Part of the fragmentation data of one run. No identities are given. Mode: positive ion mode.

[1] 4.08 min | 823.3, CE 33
538.3(170), 627.4(305), 628.4(201), 659.3(999), 660.3(543), 661.4(140), 790.6(299), 803.5(215), 804.5(229), 805.4(219)

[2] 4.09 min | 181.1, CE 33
124.9(31), 133.0(132), 134.0(186), 135.1(39), 163.0(999)

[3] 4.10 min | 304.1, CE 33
199.0(226), 285.2(125), 286.3(252), 287.0(999)

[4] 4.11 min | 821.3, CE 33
303.3(56), 583.5(49), 627.3(452), 641.5(247), 659.3(999), 789.3(79), 803.4(283)

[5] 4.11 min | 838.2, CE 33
674.5(178), 675.4(389), 676.5(212), 714.4(876), 804.7(999), 805.6(935), 806.6(385), 818.6(257), 819.5(502), 820.6(272)

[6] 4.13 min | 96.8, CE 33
95.9(999), 96.9(742)

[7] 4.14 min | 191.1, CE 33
107.0(58), 109.0(167), 121.0(290), 123.1(67), 131.1(53), 133.1(86), 135.1(115), 147.0(166), 149.1(87), 173.1(999)

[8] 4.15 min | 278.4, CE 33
90.8(145), 104.9(133), 116.9(161), 155.0(95), 191.1(104), 233.1(999), 234.1(181)

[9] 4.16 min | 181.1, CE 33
132.1(98), 133.1(741), 134.0(999), 135.1(219), 149.0(35), 162.0(56), 163.0(517)

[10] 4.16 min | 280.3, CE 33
90.9(92), 105.1(88), 117.1(88), 118.0(76), 156.1(65), 192.2(85), 204.9(131), 233.2(136), 234.2(999), 235.3(90)

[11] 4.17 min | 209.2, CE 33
109.0(303), 122.9(63), 135.0(138), 153.0(128), 173.1(76), 191.2(999)

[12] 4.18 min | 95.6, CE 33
94.8(502), 95.9(999)

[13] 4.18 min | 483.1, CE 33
163.1(46), 215.1(39), 241.1(60), 259.2(75), 273.2(90), 291.1(999)

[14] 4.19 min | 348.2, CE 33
209.1(109), 227.2(33), 313.1(138), 330.4(206), 331.1(999)

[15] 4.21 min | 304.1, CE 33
199.2(167), 247.3(37), 275.3(45), 285.1(110), 286.4(289), 287.0(999)

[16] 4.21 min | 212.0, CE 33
195.0(999)

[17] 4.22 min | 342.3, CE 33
325.2(999), 326.2(33)

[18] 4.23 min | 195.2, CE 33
133.0(87), 134.0(999), 135.0(294)

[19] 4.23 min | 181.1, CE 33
131.9(62), 133.0(792), 134.0(999), 135.1(212), 148.9(48), 161.1(32), 162.1(55), 163.1(431)

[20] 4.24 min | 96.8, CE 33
69.0(3), 96.8(999)

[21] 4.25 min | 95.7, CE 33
94.9(502), 95.8(999)

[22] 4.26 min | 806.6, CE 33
611.4(97), 612.5(48), 643.4(166), 644.4(58), 730.6(112), 772.7(44), 773.6(247), 774.6(999), 788.1(72), 788.7(120)

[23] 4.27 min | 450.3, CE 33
433.4(999)

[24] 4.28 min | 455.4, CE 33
239.1(75), 311.1(99), 327.2(999), 328.3(141), 367.3(148), 385.4(119), 411.2(601), 412.4(125), 436.3(67), 437.4(172)

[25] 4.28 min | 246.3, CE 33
87.9(143), 102.0(107), 105.9(152), 202.3(56), 228.2(999), 229.2(155)

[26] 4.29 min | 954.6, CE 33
627.5(97), 639.5(75), 669.4(72), 760.4(100), 761.5(39), 792.4(999), 793.6(203), 831.6(119), 922.5(104), 923.7(35)

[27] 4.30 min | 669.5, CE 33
441.2(999), 442.3(165), 469.4(478), 470.5(95)

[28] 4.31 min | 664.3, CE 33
405.4(72), 413.3(103), 431.4(999), 448.8(71), 449.4(705), 467.5(376), 557.4(112), 575.5(193), 593.4(265), 611.5(417)

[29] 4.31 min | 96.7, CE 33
69.0(9), 97.0(999)

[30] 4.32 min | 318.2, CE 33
184.9(717), 247.3(554), 265.1(839), 283.1(999), 289.2(42), 299.2(72), 300.3(73), 301.2(33)

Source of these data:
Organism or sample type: Nicotiana tabacum
Method: LC-MS positive ion mode, Thermo LTQ
Material: leaf
Strain: White Burley
Dataset: M-CMV infected Nicotiana tabacum
